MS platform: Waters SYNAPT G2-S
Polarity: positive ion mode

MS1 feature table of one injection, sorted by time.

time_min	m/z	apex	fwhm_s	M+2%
15.88	251.028	4.2e2	1	-
15.88	308.152	4.3e2	3	-
15.89	233.043	5.3e2	2	-
15.89	406.137	4.0e2	4	-
15.90	342.759	4.5e2	2	-
15.90	365.795	4.0e2	2	-
15.91	385.795	5.0e2	11	-
15.91	299.715	4.3e2	2	-
15.91	411.087	4.5e2	2	-
15.92	347.168	3.9e2	12	-
15.92	338.161	7.9e2	4	-
15.92	381.201	5.4e2	3	-
15.92	291.718	4.6e2	3	-
15.93	284.319	4.8e2	4	-
15.95	321.234	5.2e2	12	-
15.95	342.751	4.8e2	4	-
15.95	337.088	3.9e2	1	-
15.96	257.128	4.4e2	1	-
15.96	202.083	4.1e2	2	-
15.97	257.690	5.6e2	13	-
16.03	386.313	6.4e2	7	-
16.03	363.195	4.8e2	6	-
16.05	213.092	5.7e2	3	-
16.05	194.972	4.8e2	9	-
16.05	333.320	4.3e2	5	-
16.05	299.170	4.0e2	7	-
16.05	233.007	6.1e2	9	-
16.05	322.246	5.4e2	7	-
16.07	407.831	3.9e2	6	-
16.08	81.070	7.5e2	10	-
16.08	300.731	6.8e2	3	-
16.08	442.032	5.8e2	8	-
16.08	295.121	5.7e2	4	-
16.08	345.082	4.4e2	6	-
16.08	221.042	6.0e2	9	-
16.08	215.034	4.4e2	3	-
16.08	406.138	4.0e2	9	-
16.09	445.067	7.5e2	21	-
16.09	217.043	5.9e2	8	-
16.09	178.053	4.2e2	3	-
